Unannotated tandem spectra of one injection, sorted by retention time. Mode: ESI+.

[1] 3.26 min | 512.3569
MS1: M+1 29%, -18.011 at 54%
512.3587 ... 999; 104.1080 ... 515; 184.0813 ... 386; 74.9765 ... 257; 133.0902 ... 257; 103.9618 ... 129; 107.1323 ... 129; 116.9267 ... 129; 122.9675 ... 129; 153.0134 ... 129

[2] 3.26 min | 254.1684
136.0802 ... 999; 119.0531 ... 170; 91.0584 ... 144; 123.0516 ... 87; 165.0647 ... 87; 174.1400 ... 58; 70.0161 ... 29; 73.0661 ... 29; 79.0098 ... 29; 106.0904 ... 29

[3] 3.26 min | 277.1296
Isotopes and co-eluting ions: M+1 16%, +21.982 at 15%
120.0843 ... 999; 136.0802 ... 425; 84.0482 ... 340; 98.9776 ... 340; 76.0401 ... 255; 157.0483 ... 255; 56.0513 ... 170; 117.0604 ... 170; 123.0578 ... 170; 134.0142 ... 170

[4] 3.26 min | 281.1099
136.0654 ... 999; 198.9827 ... 405; 98.9790 ... 243; 149.0238 ... 162; 151.0344 ... 162; 238.9591 ... 162; 263.1983 ... 162; 62.9317 ... 81; 85.0341 ... 81; 96.9938 ... 81

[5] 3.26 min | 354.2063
59.0631 ... 999; 152.0777 ... 320; 285.9095 ... 213; 295.9868 ... 213; 340.9184 ... 213; 341.9181 ... 213; 42.0342 ... 107; 84.0817 ... 107; 85.1184 ... 107; 108.8893 ... 107

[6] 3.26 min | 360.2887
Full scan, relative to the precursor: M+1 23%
85.0264 ... 999; 98.9776 ... 999; 214.9665 ... 999; 58.0640 ... 333; 60.0304 ... 333; 81.0490 ... 333; 107.0566 ... 333; 112.0488 ... 333; 114.9760 ... 333; 121.9162 ... 333

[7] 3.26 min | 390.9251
149.0273 ... 999; 57.0681 ... 271; 71.0891 ... 271; 256.9837 ... 271; 61.8892 ... 136; 63.0521 ... 136; 82.9451 ... 136; 104.9974 ... 136; 113.1344 ... 136; 121.0317 ... 136

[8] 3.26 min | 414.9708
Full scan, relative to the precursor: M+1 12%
256.9747 ... 999; 149.0290 ... 125; 172.1207 ... 84; 214.9624 ... 84; 274.9943 ... 84; 56.0545 ... 42; 72.0831 ... 42; 79.9633 ... 42; 92.0764 ... 42; 98.9720 ... 42

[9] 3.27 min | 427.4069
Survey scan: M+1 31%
144.1036 ... 999; 350.3055 ... 999; 367.3771 ... 999; 410.3867 ... 999; 65.9858 ... 500; 72.0843 ... 500; 79.0485 ... 500; 82.9553 ... 500; 89.0871 ... 500; 100.0796 ... 500

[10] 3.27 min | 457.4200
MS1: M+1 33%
457.4163 ... 999; 398.3369 ... 518; 257.9737 ... 389; 214.9562 ... 259; 242.1261 ... 259; 256.9634 ... 259; 312.9249 ... 259; 368.0508 ... 259; 372.9579 ... 259; 406.1358 ... 259

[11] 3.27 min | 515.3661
143.0192 ... 999; 414.9689 ... 999; 231.1018 ... 666; 312.9398 ... 666; 457.4223 ... 666; 479.0734 ... 666; 512.1198 ... 666; 136.0654 ... 333; 139.9285 ... 333; 167.0913 ... 333

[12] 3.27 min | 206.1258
82.9989 ... 999; 111.0084 ... 760; 124.0310 ... 456; 206.1249 ... 456; 133.9621 ... 304; 150.0705 ... 304; 105.9515 ... 152; 106.9738 ... 152; 132.0706 ... 152; 134.1053 ... 152

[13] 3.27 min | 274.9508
98.9790 ... 999; 132.0141 ... 292; 151.0603 ... 292; 212.1181 ... 292; 85.0276 ... 219; 86.0102 ... 219; 97.0132 ... 219; 148.9021 ... 219; 56.0492 ... 146; 59.0599 ... 146

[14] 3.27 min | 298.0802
98.9776 ... 999; 256.9769 ... 714; 136.0654 ... 391; 214.9624 ... 158; 196.9519 ... 104; 154.9438 ... 78; 61.0111 ... 52; 75.0300 ... 52; 166.0882 ... 52; 198.9648 ... 52

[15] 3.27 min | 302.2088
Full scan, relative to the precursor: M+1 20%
98.9748 ... 999; 202.1173 ... 999; 145.0533 ... 599; 162.0810 ... 599; 172.9514 ... 599; 256.9792 ... 599; 86.1027 ... 400; 102.0945 ... 400; 123.1248 ... 400; 136.0703 ... 400

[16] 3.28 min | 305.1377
46.0682 ... 999; 63.0711 ... 500; 105.9688 ... 500; 127.1367 ... 500; 133.9394 ... 500; 136.0687 ... 500; 141.0378 ... 500; 146.9245 ... 500; 150.1170 ... 500; 156.9691 ... 500

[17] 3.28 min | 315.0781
98.9803 ... 999; 232.9299 ... 999; 256.9814 ... 749; 72.9820 ... 500; 58.0543 ... 250; 59.0599 ... 250; 130.8958 ... 250; 136.0621 ... 250; 136.8633 ... 250; 149.1131 ... 250

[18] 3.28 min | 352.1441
174.0288 ... 999; 192.0423 ... 999; 204.0319 ... 999; 59.0404 ... 500; 66.9276 ... 500; 76.9472 ... 500; 88.8949 ... 500; 98.9776 ... 500; 131.8446 ... 500; 136.0670 ... 500

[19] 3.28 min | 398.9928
256.9679 ... 999; 340.9313 ... 595; 180.9806 ... 298; 49.9161 ... 149; 71.0879 ... 149; 84.9719 ... 149; 107.8769 ... 149; 111.1209 ... 149; 129.0597 ... 149; 137.1363 ... 149

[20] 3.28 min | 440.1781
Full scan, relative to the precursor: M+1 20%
256.9769 ... 999; 440.1787 ... 224; 50.9691 ... 112; 136.0539 ... 112; 173.0198 ... 112; 176.1207 ... 112; 203.2076 ... 112; 214.9562 ... 112; 241.2435 ... 112; 247.7346 ... 112

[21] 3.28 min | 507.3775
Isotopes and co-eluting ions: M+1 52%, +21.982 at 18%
184.0793 ... 999; 347.7036 ... 666; 98.1209 ... 333; 154.9945 ... 333; 159.1387 ... 333; 171.1155 ... 333; 188.1669 ... 333; 250.2472 ... 333; 256.9904 ... 333; 296.2311 ... 333

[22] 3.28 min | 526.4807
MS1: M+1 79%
526.4799 ... 999; 100.0796 ... 188; 224.9497 ... 188; 240.0771 ... 188; 365.7680 ... 188; 465.3676 ... 188; 173.1400 ... 94; 178.8392 ... 94; 184.0755 ... 94; 185.2366 ... 94

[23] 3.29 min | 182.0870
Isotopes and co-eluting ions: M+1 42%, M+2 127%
98.9789 ... 999; 99.9811 ... 396; 82.9988 ... 320; 111.0083 ... 125; 137.0474 ... 125; 54.9905 ... 63; 71.9543 ... 63; 139.1282 ... 63; 46.0644 ... 31; 55.9924 ... 31

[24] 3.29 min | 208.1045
193.1539 ... 999; 192.1454 ... 402; 178.1275 ... 302; 59.0512 ... 201; 85.0030 ... 201; 98.9817 ... 201; 123.0702 ... 201; 58.0671 ... 101; 71.9519 ... 101; 107.0522 ... 101

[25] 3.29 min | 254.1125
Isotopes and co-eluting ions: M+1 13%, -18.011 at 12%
136.0833 ... 999; 91.0556 ... 170; 119.0484 ... 167; 123.0483 ... 162; 147.0471 ... 88; 165.0591 ... 66; 45.0343 ... 44; 95.0533 ... 44; 106.0874 ... 44; 107.0537 ... 44

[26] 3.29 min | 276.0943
136.0768 ... 999; 98.9803 ... 400; 119.0545 ... 400; 64.9873 ... 200; 73.0192 ... 200; 91.0597 ... 200; 121.0100 ... 200; 125.0739 ... 200; 126.0408 ... 200; 126.9196 ... 200

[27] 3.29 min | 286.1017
46.0672 ... 999; 78.9385 ... 999; 79.0447 ... 999; 85.1041 ... 999; 94.0571 ... 999; 98.9789 ... 999; 112.0561 ... 999; 136.0636 ... 999; 149.1044 ... 999; 156.1812 ... 999

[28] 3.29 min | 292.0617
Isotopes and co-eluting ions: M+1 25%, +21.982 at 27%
174.0268 ... 999; 100.8796 ... 500; 126.1007 ... 500; 136.0669 ... 500; 174.2252 ... 500; 216.1404 ... 500; 247.1839 ... 500; 251.9841 ... 500; 195.8016 ... 428; 196.2089 ... 428

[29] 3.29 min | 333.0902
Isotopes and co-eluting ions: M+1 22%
174.0361 ... 999; 230.0623 ... 666; 272.9053 ... 666; 60.9738 ... 333; 64.9238 ... 333; 84.8721 ... 333; 85.0613 ... 333; 100.9954 ... 333; 146.8801 ... 333; 154.9314 ... 333

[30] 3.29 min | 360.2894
214.9684 ... 999; 196.9439 ... 540; 258.9744 ... 540; 85.0302 ... 360; 111.0868 ... 360; 116.0574 ... 360; 260.9684 ... 360; 41.9959 ... 180; 43.0562 ... 180; 66.0646 ... 180

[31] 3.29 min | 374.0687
192.0422 ... 999; 204.0377 ... 666; 243.1373 ... 666; 248.0730 ... 666; 302.0401 ... 666; 314.0419 ... 666; 101.9269 ... 333; 122.9953 ... 333; 174.0361 ... 333; 186.0330 ... 333

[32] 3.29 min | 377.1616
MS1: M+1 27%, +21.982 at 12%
243.0935 ... 999; 377.1653 ... 445; 256.9790 ... 173; 359.1430 ... 108; 69.0329 ... 81; 99.0474 ... 81; 43.0184 ... 54; 57.0351 ... 54; 173.9675 ... 54; 200.0863 ... 54

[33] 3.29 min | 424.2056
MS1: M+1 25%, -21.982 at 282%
243.0979 ... 999; 94.0639 ... 500; 240.9945 ... 500; 327.1489 ... 500; 377.1653 ... 500; 59.0609 ... 250; 111.0527 ... 250; 157.1292 ... 250; 175.0257 ... 250; 184.0792 ... 250

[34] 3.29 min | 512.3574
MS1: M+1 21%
184.0849 ... 999; 512.3579 ... 999; 63.0900 ... 500; 67.9941 ... 500; 97.1017 ... 500; 104.1122 ... 500; 125.0880 ... 500; 133.0932 ... 500; 143.1872 ... 500; 213.1015 ... 500

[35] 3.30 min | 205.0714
159.0589 ... 999; 85.0133 ... 783; 102.0404 ... 252; 104.0519 ... 252; 131.0630 ... 252; 132.0495 ... 252; 56.0513 ... 168; 86.9917 ... 168; 118.0370 ... 168; 150.9531 ... 168

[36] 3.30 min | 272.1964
85.0289 ... 999; 136.0653 ... 171; 75.0299 ... 102; 98.9747 ... 102; 52.8963 ... 68; 67.0529 ... 68; 78.9210 ... 68; 83.0859 ... 68; 95.0903 ... 68; 109.9064 ... 68

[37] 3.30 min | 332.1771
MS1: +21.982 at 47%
173.1380 ... 999; 86.0975 ... 919; 85.0315 ... 466; 189.0411 ... 373; 212.1281 ... 373; 232.9340 ... 373; 98.9747 ... 280; 136.0653 ... 280; 154.1330 ... 280; 195.0904 ... 280

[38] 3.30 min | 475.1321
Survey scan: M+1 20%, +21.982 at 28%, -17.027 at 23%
256.9745 ... 999; 355.0903 ... 255; 414.9686 ... 255; 341.0816 ... 192; 415.1117 ... 192; 73.0744 ... 128; 337.0730 ... 128; 385.0640 ... 128; 123.0374 ... 64; 145.0684 ... 64

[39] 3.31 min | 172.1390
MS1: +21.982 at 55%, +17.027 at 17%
155.0629 ... 999; 55.0594 ... 666; 58.0651 ... 666; 67.0541 ... 666; 82.0720 ... 666; 83.0886 ... 666; 93.9959 ... 666; 95.0535 ... 666; 126.0915 ... 666; 143.0664 ... 666

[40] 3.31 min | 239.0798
98.9762 ... 999; 80.9478 ... 56; 138.0266 ... 42; 54.9843 ... 28; 71.9556 ... 28; 77.0410 ... 28; 98.0013 ... 28; 138.9577 ... 28; 152.9178 ... 28; 156.9675 ... 28

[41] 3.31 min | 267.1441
120.0859 ... 999; 137.0657 ... 169; 74.0606 ... 110; 136.0655 ... 110; 103.0539 ... 83; 151.0656 ... 83; 82.0313 ... 55; 89.0116 ... 55; 91.0625 ... 55; 98.9888 ... 55

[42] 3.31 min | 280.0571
150.0310 ... 999; 149.0274 ... 983; 262.1849 ... 252; 57.0734 ... 219; 201.0519 ... 126; 198.0522 ... 101; 202.0595 ... 101; 58.0779 ... 76; 101.0606 ... 76; 138.0249 ... 76

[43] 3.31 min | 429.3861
429.3866 ... 999; 150.0310 ... 749; 136.0606 ... 500; 149.0291 ... 500; 296.9478 ... 500; 352.2971 ... 500; 360.7567 ... 500; 369.9949 ... 500; 383.0789 ... 500; 58.0662 ... 250

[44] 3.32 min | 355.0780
120.0828 ... 999; 60.0446 ... 150; 166.0938 ... 150; 59.0642 ... 112; 102.0576 ... 112; 91.0545 ... 75; 112.0429 ... 75; 161.1093 ... 75; 196.9462 ... 75; 226.0325 ... 75

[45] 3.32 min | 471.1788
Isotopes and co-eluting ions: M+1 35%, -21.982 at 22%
471.1857 ... 999; 117.0894 ... 109; 121.1107 ... 109; 390.2806 ... 109; 148.0596 ... 54; 151.8387 ... 54; 153.8455 ... 54; 155.9233 ... 54; 156.0760 ... 54; 158.0840 ... 54

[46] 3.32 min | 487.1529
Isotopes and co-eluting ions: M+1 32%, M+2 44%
46.0349 ... 999; 202.0895 ... 999; 243.2451 ... 999; 323.0015 ... 999; 413.6877 ... 999; 471.1826 ... 999; 157.1912 ... 500; 174.9999 ... 500; 177.1650 ... 500; 178.1015 ... 500

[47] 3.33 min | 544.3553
314.1919 ... 999; 296.1709 ... 799; 40.0358 ... 400; 215.1027 ... 400; 286.1855 ... 400; 338.3287 ... 400; 413.2504 ... 400; 423.5126 ... 400; 513.9059 ... 400; 171.1690 ... 200

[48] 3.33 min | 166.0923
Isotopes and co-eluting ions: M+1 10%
120.0845 ... 999; 112.0089 ... 758; 83.9994 ... 614; 103.0569 ... 450; 111.0086 ... 275; 83.0003 ... 206; 102.0095 ... 206; 40.0109 ... 138; 76.0292 ... 138; 77.0386 ... 138

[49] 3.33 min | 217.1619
72.0821 ... 999; 98.9777 ... 564; 55.0584 ... 90; 53.0396 ... 45; 74.9328 ... 45; 83.0490 ... 45; 155.0753 ... 45; 46.9472 ... 23; 57.0586 ... 23; 71.9521 ... 23

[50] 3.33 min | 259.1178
98.9777 ... 999; 99.9828 ... 292; 120.0845 ... 292; 46.0664 ... 146; 54.9886 ... 146; 72.0869 ... 146; 100.9675 ... 146; 129.0807 ... 146; 140.0667 ... 146; 159.9894 ... 146

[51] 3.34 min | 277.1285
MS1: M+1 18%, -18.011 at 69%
98.9777 ... 999; 157.0451 ... 518; 120.0830 ... 389; 144.0870 ... 259; 185.0477 ... 259; 56.0030 ... 130; 58.9952 ... 130; 76.0219 ... 130; 84.0471 ... 130; 121.0953 ... 130

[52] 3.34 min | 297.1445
120.0845 ... 999; 60.0447 ... 263; 214.9628 ... 252; 196.9484 ... 160; 154.9406 ... 128; 102.0535 ... 96; 121.0907 ... 96; 166.0868 ... 96; 98.9763 ... 64; 103.0626 ... 64

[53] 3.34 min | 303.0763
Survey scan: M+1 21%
175.0131 ... 999; 200.0491 ... 999; 78.9862 ... 500; 97.9945 ... 500; 98.9833 ... 500; 101.0593 ... 500; 112.0059 ... 500; 122.0685 ... 500; 136.8290 ... 500; 141.1767 ... 500

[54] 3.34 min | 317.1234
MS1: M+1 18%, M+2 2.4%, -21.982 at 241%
170.0457 ... 999; 98.9777 ... 235; 147.0850 ... 209; 317.1261 ... 193; 256.9774 ... 163; 188.0767 ... 130; 152.0381 ... 98; 119.0886 ... 65; 142.0714 ... 65; 154.9388 ... 65

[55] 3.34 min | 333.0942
85.0330 ... 999; 86.0351 ... 666; 204.0443 ... 666; 224.0741 ... 666; 257.0608 ... 666; 42.0288 ... 333; 59.0654 ... 333; 84.0445 ... 333; 98.9763 ... 333; 161.1077 ... 333

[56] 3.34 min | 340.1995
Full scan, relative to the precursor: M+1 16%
166.0886 ... 999; 120.0845 ... 937; 257.9787 ... 188; 46.0674 ... 181; 130.0533 ... 147; 60.0469 ... 138; 102.0563 ... 115; 256.9819 ... 111; 98.9819 ... 89; 214.9608 ... 67

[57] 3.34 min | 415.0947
256.9729 ... 999; 325.0611 ... 668; 166.0904 ... 376; 120.0845 ... 301; 283.1294 ... 226; 286.0550 ... 226; 98.9777 ... 150; 122.0778 ... 150; 257.9719 ... 150; 265.1198 ... 150

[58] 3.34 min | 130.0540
103.0554 ... 999; 70.0691 ... 750; 51.0244 ... 500; 77.0411 ... 500; 102.0535 ... 500; 68.0476 ... 250; 84.0677 ... 250; 99.1162 ... 250; 104.0551 ... 250; 112.0475 ... 250

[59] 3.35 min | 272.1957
85.0291 ... 999; 137.0494 ... 111; 83.0887 ... 97; 136.0657 ... 97; 75.0265 ... 78; 60.0807 ... 58; 69.0716 ... 58; 119.0380 ... 58; 55.0542 ... 39; 82.0441 ... 39

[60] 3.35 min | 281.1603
136.0804 ... 999; 150.0295 ... 314; 198.9811 ... 302; 98.9777 ... 216; 85.0317 ... 173; 151.0330 ... 173; 91.0572 ... 130; 149.0276 ... 130; 72.0821 ... 86; 116.0744 ... 86

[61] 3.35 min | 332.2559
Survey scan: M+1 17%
85.0304 ... 999; 332.2534 ... 119; 60.0817 ... 119; 159.0292 ... 69; 144.1056 ... 48; 69.0716 ... 39; 86.1003 ... 39; 135.1214 ... 39; 145.0519 ... 39; 255.1648 ... 39

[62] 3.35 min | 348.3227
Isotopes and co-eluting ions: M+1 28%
85.0317 ... 999; 98.9833 ... 999; 216.9972 ... 999; 312.2993 ... 999; 42.9632 ... 500; 54.0216 ... 500; 57.0735 ... 500; 60.0545 ... 500; 62.0231 ... 500; 64.9840 ... 500

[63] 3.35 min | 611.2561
356.0877 ... 999; 355.0780 ... 917; 282.0734 ... 575; 133.0871 ... 431; 221.0947 ... 431; 222.0947 ... 431; 317.1236 ... 431; 98.9833 ... 287; 276.1450 ... 287; 281.0593 ... 287

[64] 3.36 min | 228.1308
95.0906 ... 999; 112.0519 ... 999; 48.0689 ... 500; 83.0515 ... 500; 92.8590 ... 500; 95.9628 ... 500; 101.1228 ... 500; 116.1152 ... 500; 123.0518 ... 500; 127.0070 ... 500

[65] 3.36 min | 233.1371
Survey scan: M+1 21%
187.1296 ... 999; 170.1043 ... 206; 96.0716 ... 137; 98.9749 ... 137; 131.0488 ... 137; 56.9610 ... 69; 68.0533 ... 69; 75.9386 ... 69; 85.0783 ... 69; 103.0568 ... 69

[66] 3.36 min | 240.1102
98.9777 ... 999; 240.1101 ... 920; 73.0290 ... 286; 187.1315 ... 286; 212.1143 ... 286; 45.0363 ... 143; 60.9618 ... 143; 89.0580 ... 143; 102.0307 ... 143; 108.9893 ... 143

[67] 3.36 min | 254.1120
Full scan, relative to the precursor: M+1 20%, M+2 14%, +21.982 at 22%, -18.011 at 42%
120.0844 ... 999; 88.0437 ... 174; 136.0804 ... 116; 240.1101 ... 116; 61.0310 ... 58; 70.0620 ... 58; 93.0718 ... 58; 98.9847 ... 58; 103.0568 ... 58; 106.0891 ... 58

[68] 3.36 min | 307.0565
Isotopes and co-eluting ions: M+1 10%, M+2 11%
136.0672 ... 999; 225.0133 ... 999; 175.0093 ... 749; 98.9903 ... 500; 243.0283 ... 500; 55.0573 ... 250; 79.0536 ... 250; 109.0773 ... 250; 122.0778 ... 250; 148.0495 ... 250

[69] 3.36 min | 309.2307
40.9623 ... 999; 59.0610 ... 729; 309.2272 ... 662; 183.0039 ... 216; 227.0247 ... 216; 52.0281 ... 108; 98.9777 ... 108; 109.0553 ... 108; 113.0374 ... 108; 119.8905 ... 108

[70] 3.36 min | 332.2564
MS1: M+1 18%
85.0317 ... 999; 159.0309 ... 657; 332.2558 ... 248; 60.0839 ... 124; 144.1072 ... 93; 145.0535 ... 93; 86.0977 ... 62; 195.0850 ... 62; 93.0704 ... 31; 97.0078 ... 31

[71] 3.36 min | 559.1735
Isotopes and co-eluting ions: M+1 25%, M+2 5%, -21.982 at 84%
291.0826 ... 999; 159.0309 ... 383; 454.9556 ... 13; 290.1985 ... 10

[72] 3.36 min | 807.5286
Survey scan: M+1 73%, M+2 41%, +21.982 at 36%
291.0802 ... 999; 159.0344 ... 220; 184.0796 ... 165; 49.8953 ... 110; 533.6702 ... 110; 713.7896 ... 110; 729.5402 ... 110; 175.2102 ... 55; 178.1467 ... 55; 185.2312 ... 55

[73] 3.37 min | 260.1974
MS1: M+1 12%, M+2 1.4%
85.0304 ... 999; 60.0828 ... 45; 98.9777 ... 41; 99.0826 ... 29; 144.1072 ... 19; 71.0856 ... 18; 201.1178 ... 11; 43.0554 ... 11; 260.1955 ... 10

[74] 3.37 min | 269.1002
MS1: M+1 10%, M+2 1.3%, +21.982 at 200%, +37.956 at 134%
137.0510 ... 999; 85.0317 ... 12

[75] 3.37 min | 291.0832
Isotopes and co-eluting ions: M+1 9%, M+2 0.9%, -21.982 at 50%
159.0344 ... 999; 137.0510 ... 198

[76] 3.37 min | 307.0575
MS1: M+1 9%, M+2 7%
159.0309 ... 999; 175.0093 ... 263; 225.0175 ... 194; 98.9805 ... 78; 73.9168 ... 39; 82.9823 ... 39; 149.0258 ... 39; 172.9554 ... 39; 183.0096 ... 39; 183.9995 ... 39

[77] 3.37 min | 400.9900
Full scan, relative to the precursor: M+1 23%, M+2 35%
256.9796 ... 999; 315.9483 ... 666; 69.0634 ... 333; 99.0448 ... 333; 128.1705 ... 333; 142.0697 ... 333; 159.0380 ... 333; 173.9475 ... 333; 175.0056 ... 333; 176.0725 ... 333

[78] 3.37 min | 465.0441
197.1436 ... 999; 332.9966 ... 999; 351.0087 ... 999; 57.0162 ... 500; 82.9363 ... 500; 141.1599 ... 500; 180.9790 ... 500; 245.7680 ... 500; 258.9818 ... 500; 272.1264 ... 500

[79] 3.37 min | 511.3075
169.1068 ... 999; 289.2369 ... 999; 323.2341 ... 999; 137.0559 ... 500; 213.1759 ... 500; 225.9355 ... 500; 272.1867 ... 500; 285.0788 ... 500; 291.0850 ... 500; 295.3276 ... 500

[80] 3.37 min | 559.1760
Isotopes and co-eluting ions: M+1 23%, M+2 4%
291.0826 ... 999; 159.0344 ... 339

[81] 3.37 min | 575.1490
307.0587 ... 999; 291.0826 ... 510; 159.0326 ... 114; 175.0093 ... 66; 470.9298 ... 37; 307.2656 ... 15

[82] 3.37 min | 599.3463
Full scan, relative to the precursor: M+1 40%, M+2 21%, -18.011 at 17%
307.0587 ... 999; 339.3016 ... 158; 467.0646 ... 158; 89.0634 ... 79; 164.0050 ... 79; 173.0275 ... 79; 215.1936 ... 79; 222.1847 ... 79; 230.8843 ... 79; 257.0810 ... 79

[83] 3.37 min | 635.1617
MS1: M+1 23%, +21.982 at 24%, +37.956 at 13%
367.0679 ... 999; 235.0262 ... 985; 311.0339 ... 451; 443.1003 ... 451; 385.0815 ... 301; 635.1685 ... 301; 75.0618 ... 150; 129.0248 ... 150; 136.9178 ... 150; 237.1316 ... 150

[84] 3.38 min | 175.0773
70.0666 ... 999; 85.0276 ... 414; 132.0496 ... 414; 60.0577 ... 276; 98.9831 ... 276; 130.0723 ... 276; 43.0710 ... 138; 57.0330 ... 138; 57.9719 ... 138; 61.0441 ... 138

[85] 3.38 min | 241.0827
98.9775 ... 999; 154.0459 ... 66; 71.9520 ... 20; 195.0748 ... 16; 54.9874 ... 12; 118.0692 ... 12; 141.0145 ... 12

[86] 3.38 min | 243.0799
98.9789 ... 999; 156.0408 ... 379; 100.9743 ... 228; 82.9988 ... 152; 84.0005 ... 152; 118.0646 ... 152; 140.0083 ... 152; 143.0108 ... 152; 167.0150 ... 152; 226.0872 ... 152

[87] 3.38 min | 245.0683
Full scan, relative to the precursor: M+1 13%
142.0393 ... 999; 102.9711 ... 396; 80.0512 ... 347; 114.0406 ... 245; 83.9992 ... 147; 46.9567 ... 98; 58.9951 ... 98; 71.0476 ... 49; 83.0539 ... 49; 96.0480 ... 49

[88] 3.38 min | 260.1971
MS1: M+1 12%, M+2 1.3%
85.0302 ... 999; 60.0816 ... 48; 71.0867 ... 19; 98.9762 ... 19; 99.0824 ... 18; 144.1036 ... 16; 201.1175 ... 11

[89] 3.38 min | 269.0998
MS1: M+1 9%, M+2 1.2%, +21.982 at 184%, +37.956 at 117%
137.0508 ... 999

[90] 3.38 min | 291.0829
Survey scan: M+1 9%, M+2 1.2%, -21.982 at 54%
159.0324 ... 999; 137.0508 ... 239

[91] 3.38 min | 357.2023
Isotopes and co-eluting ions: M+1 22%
72.0819 ... 999; 89.1083 ... 578; 159.0324 ... 470; 137.0491 ... 139; 214.9562 ... 45; 256.9792 ... 30; 257.9737 ... 30; 71.8757 ... 15; 87.9632 ... 15; 109.0669 ... 15

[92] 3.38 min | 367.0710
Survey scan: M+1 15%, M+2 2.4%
235.0259 ... 999; 137.0491 ... 265; 99.0950 ... 219; 98.9775 ... 196; 174.9998 ... 151; 72.0855 ... 75; 89.1083 ... 75; 176.1525 ... 50; 190.0861 ... 50; 193.0115 ... 50

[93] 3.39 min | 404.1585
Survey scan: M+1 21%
137.0491 ... 999; 136.0654 ... 763; 235.0129 ... 27; 174.9960 ... 18; 269.0974 ... 18

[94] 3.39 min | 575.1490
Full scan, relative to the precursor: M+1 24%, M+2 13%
307.0558 ... 999; 137.0475 ... 64; 136.0654 ... 47; 175.0072 ... 47; 306.1231 ... 19; 470.9199 ... 19; 489.9965 ... 19

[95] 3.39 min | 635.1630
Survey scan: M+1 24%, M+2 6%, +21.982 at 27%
235.0259 ... 999; 307.0558 ... 885; 367.0754 ... 754; 443.0878 ... 393; 311.0508 ... 314; 175.0053 ... 157; 494.3552 ... 157; 635.1604 ... 157; 40.9578 ... 79; 89.0685 ... 79

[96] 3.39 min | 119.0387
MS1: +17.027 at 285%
92.0265 ... 999; 59.0512 ... 666; 65.0145 ... 666; 43.0065 ... 333; 61.0111 ... 333; 77.0175 ... 333; 78.8886 ... 333; 119.0393 ... 333; 41.0136 ... 285; 42.9024 ... 285

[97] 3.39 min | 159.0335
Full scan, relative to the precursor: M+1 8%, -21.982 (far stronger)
98.9775 ... 999; 110.0377 ... 503; 54.9864 ... 435; 137.0491 ... 321; 119.0378 ... 285; 71.9555 ... 242; 82.0401 ... 242; 92.0252 ... 194; 94.0422 ... 97; 117.0589 ... 97

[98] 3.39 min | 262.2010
85.0289 ... 999; 87.0324 ... 357; 86.0336 ... 286; 60.0816 ... 214; 98.9762 ... 214; 102.9725 ... 143; 170.0289 ... 143; 80.0500 ... 71; 88.0792 ... 71; 99.0866 ... 71

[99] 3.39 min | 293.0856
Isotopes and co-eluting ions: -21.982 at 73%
159.0359 ... 999; 160.0335 ... 714; 161.0342 ... 714; 50.9129 ... 143; 136.0654 ... 143; 154.0546 ... 143; 165.1423 ... 143; 258.1181 ... 143; 262.0868 ... 143; 270.3276 ... 143

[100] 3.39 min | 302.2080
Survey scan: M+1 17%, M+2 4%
102.0916 ... 999; 123.1202 ... 385; 81.0717 ... 95; 84.0817 ... 95; 67.0564 ... 76; 128.1115 ... 57; 62.0606 ... 38; 95.0849 ... 38; 98.9859 ... 38; 172.9477 ... 38

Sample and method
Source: Homo sapiens
Mass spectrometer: ABI Sciex 6600 TripleTOF
Preparation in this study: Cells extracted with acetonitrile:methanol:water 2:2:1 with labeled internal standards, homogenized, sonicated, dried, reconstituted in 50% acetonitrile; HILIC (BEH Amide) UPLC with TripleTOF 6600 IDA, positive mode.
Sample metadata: genotype: YEATS5 knockdown; strain: MCF-7; material: breast cancer cells; chromatography: Reversed phase; ACQUITY UPLC BEH Amide (100 x 2.1mm,1.7um)
Data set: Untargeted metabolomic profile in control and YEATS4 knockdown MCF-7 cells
